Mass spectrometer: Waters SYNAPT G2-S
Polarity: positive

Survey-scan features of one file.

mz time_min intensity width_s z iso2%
531.888 7.39 1.6e3 11 - -
139.122 7.39 1.6e3 15 - -
177.111 7.39 1.6e3 11 - -
166.133 7.39 1.5e3 9 - -
168.113 7.39 1.5e3 11 - -
162.102 7.39 1.5e3 9 - -
155.128 7.39 1.5e3 17 - -
123.091 7.39 1.4e3 11 - -
178.133 7.39 1.4e3 13 - -
207.125 7.39 1.4e3 11 - -
122.070 7.39 1.4e3 19 - -
153.102 7.39 1.3e3 11 - -
148.086 7.39 1.3e3 19 - -
207.161 7.39 1.3e3 11 - -
154.133 7.39 1.2e3 9 - -
192.123 7.39 1.2e3 9 - -
181.144 7.39 1.2e3 13 - -
163.097 7.39 1.2e3 21 - -
180.113 7.39 1.2e3 15 - -
194.139 7.39 1.1e3 19 - -
175.097 7.39 1.1e3 19 - -
113.107 7.39 1.1e3 9 - -
195.123 7.39 1.1e3 13 - -
97.075 7.39 1.1e3 9 - -
129.101 7.39 1.1e3 13 - -
220.154 7.39 1.0e3 9 - -
127.086 7.39 1.0e3 11 - -
209.139 7.39 1.0e3 11 - -
206.138 7.39 1.0e3 9 - -
156.112 7.39 1.0e3 11 - -
197.140 7.39 9.5e2 11 - -
167.127 7.39 9.4e2 9 - -
176.117 7.39 9.3e2 13 - -
195.159 7.39 9.2e2 11 - -
189.113 7.39 9.2e2 11 - -
70.064 7.39 9.1e2 9 - -
205.144 7.39 8.9e2 9 - -
197.127 7.39 8.6e2 13 - -
121.075 7.39 8.3e2 13 - -
222.136 7.39 8.2e2 11 - -
128.118 7.39 8.1e2 15 - -
222.170 7.39 7.9e2 9 - -
135.090 7.39 7.1e2 11 - -
169.108 7.39 7.0e2 9 - -
193.147 7.39 6.9e2 15 - -
183.112 7.39 6.9e2 9 - -
171.112 7.39 6.8e2 11 - -
203.127 7.39 6.8e2 13 - -
139.086 7.39 6.7e2 9 - -
192.147 7.39 6.6e2 13 - -
152.082 7.39 6.5e2 9 - -
125.070 7.39 6.5e2 13 - -
180.124 7.39 6.4e2 9 - -
168.149 7.39 6.3e2 7 - -
196.108 7.39 6.0e2 7 - -
156.149 7.39 5.7e2 15 - -
112.075 7.39 5.7e2 9 - -
235.167 7.39 5.6e2 15 - -
85.075 7.39 5.6e2 17 - -
151.085 7.39 5.4e2 9 - -
82.064 7.39 5.4e2 15 - -
198.124 7.39 5.1e2 13 - -
137.070 7.39 5.0e2 17 - -
167.093 7.39 5.0e2 15 - -
204.124 7.39 4.9e2 11 - -
72.080 7.39 4.9e2 7 - -
183.122 7.39 4.8e2 11 - -
83.059 7.39 4.8e2 11 - -
135.078 7.52 5.6e3 35 - -
161.081 7.55 8.6e3 31 1 -
134.070 7.55 3.7e3 31 - -
94.052 7.55 1.5e3 23 - -
191.142 7.55 1.0e3 27 - -
93.044 7.60 1.4e3 33 - -
193.108 7.60 1.2e3 10 - -
147.078 7.60 9.8e2 29 - -
111.091 7.69 1.3e4 7 - -
137.106 7.69 3.2e3 7 - -
138.101 7.69 3.2e3 5 - -
150.102 7.69 2.9e3 10 - -
153.112 7.69 2.9e3 10 - -
152.117 7.69 2.5e3 5 - -
126.101 7.69 2.5e3 5 - -
181.143 7.69 2.2e3 7 - -
109.075 7.69 2.1e3 10 - -
123.091 7.69 2.0e3 5 - -
164.118 7.69 1.8e3 5 - -
195.123 7.69 1.5e3 15 - -
113.106 7.69 1.5e3 5 - -
180.149 7.69 1.4e3 5 - -
129.101 7.69 1.2e3 7 - -
168.149 7.69 8.8e2 5 - -
197.128 7.69 7.5e2 5 - -
139.096 7.69 6.5e2 12 - -
251.186 7.69 6.0e2 7 - -
287.160 7.69 5.3e2 9 - -
126.065 7.69 5.1e2 10 - -
245.150 7.69 4.8e2 14 - -
218.138 7.72 7.4e5 7 1 1
85.027 7.72 6.9e4 7 1 -
159.064 7.72 6.4e4 7 - -
685.201 7.72 1.1e3 52 - -
981.281 7.72 7.6e2 11 - -
144.101 7.75 6.2e3 7 - -
332.331 7.81 1.6e5 282 1 3
230.247 7.81 1.4e5 9 1 -
360.362 7.81 3.6e4 252 1 3
304.299 7.81 3.4e4 165 1 2
326.377 7.81 1.4e4 11 1 -
402.357 7.81 1.2e4 7 - -
381.251 7.81 8.9e3 9 - -
468.388 7.81 4.3e3 7 - -
212.236 7.81 4.3e3 11 1 -
178.133 7.81 4.1e3 13 - -
688.518 7.81 3.3e3 7 - -
665.422 7.81 3.3e3 9 - -
523.471 7.81 2.9e3 7 - -
284.330 7.81 2.9e3 23 - -
388.392 7.81 1.9e3 11 - -
847.653 7.81 1.5e3 7 - -
133.085 7.81 1.4e3 9 - -
780.589 7.81 1.3e3 11 - -
149.022 7.81 1.0e3 7 - -
365.156 7.81 9.0e2 11 - -
347.312 7.81 8.9e2 11 - -
652.408 7.81 8.5e2 19 - -
453.208 7.81 8.4e2 19 - -
348.323 7.81 7.6e2 9 - -
608.384 7.81 7.4e2 7 - -
722.507 7.81 6.1e2 9 - -
258.278 7.84 6.3e4 11 1 -
550.627 7.84 1.0e4 11 1 -
286.309 7.84 3.4e3 13 - -
486.502 7.84 3.3e3 116 - -
368.425 7.84 2.5e3 13 - -
610.183 7.84 8.4e2 33 1 -
536.165 7.84 5.2e2 28 - -
240.268 7.88 6.3e3 222 1 -
751.231 7.88 1.9e3 21 - -
268.299 7.88 1.3e3 38 1 -
181.032 7.88 5.7e2 11 - -
458.471 7.91 4.3e3 237 - -
242.284 7.91 7.6e2 24 - -
332.355 7.91 5.3e2 26 - -
514.533 7.94 4.1e3 235 1 -
752.233 8.00 1.1e3 26 - -
183.193 8.00 7.9e2 23 - -
261.130 8.00 4.9e2 69 - -
684.208 8.06 1.4e3 26 - -
145.104 8.10 8.0e2 17 - -
204.483 8.10 6.1e2 15 - -
487.505 8.16 9.3e2 22 - -
204.511 8.16 6.1e2 13 - -
167.031 8.16 5.3e2 20 - -
204.565 8.16 4.8e2 17 - -
204.122 8.22 7.1e5 19 1 1
85.027 8.22 7.6e4 19 1 -
145.049 8.22 5.1e4 19 1 1
144.101 8.22 7.5e3 22 - -
60.080 8.22 4.7e3 19 1 -
226.104 8.22 8.7e2 13 - -
407.238 8.22 8.5e2 11 - -
204.535 8.22 5.0e2 26 - -
124.023 8.25 7.8e2 43 - -
204.242 8.25 4.6e2 15 - -
204.432 8.28 5.6e2 13 - -
686.193 8.35 5.3e2 22 - -
140.001 8.38 1.1e3 37 - -
245.233 8.38 1.0e3 23 - -
164.127 8.38 8.9e2 20 - -
141.138 8.38 8.9e2 30 - -
835.245 8.38 8.0e2 13 - -
183.112 8.38 5.4e2 45 - -
72.080 8.43 3.2e3 33 - -
907.253 8.43 1.0e3 18 - -
256.964 8.43 8.5e2 35 - -
687.198 8.43 5.2e2 56 - -
112.111 8.47 9.6e3 33 1 -
98.974 8.47 6.6e3 37 1 -
170.164 8.47 1.7e3 24 - -
225.206 8.47 1.5e3 58 - -
121.039 8.47 1.3e3 75 - -
213.206 8.47 8.3e2 24 - -
981.269 8.47 6.3e2 30 - -
820.737 8.47 5.5e2 22 - -
159.064 8.47 4.9e2 51 - -
237.207 8.47 4.9e2 41 - -
113.107 8.47 4.7e2 37 - -
129.138 8.50 1.4e4 30 1 -
146.164 8.50 7.4e3 37 1 -
194.117 8.50 5.7e3 28 1 -
99.091 8.50 1.7e3 26 - -
215.222 8.50 1.3e3 28 - -
187.191 8.50 9.3e2 24 - -
257.232 8.50 5.9e2 49 - -
125.107 8.50 5.8e2 33 - -
202.179 8.50 5.2e2 55 - -
246.228 8.50 4.9e2 28 - -
203.222 8.53 5.6e3 22 1 -
227.222 8.53 5.3e3 33 1 -
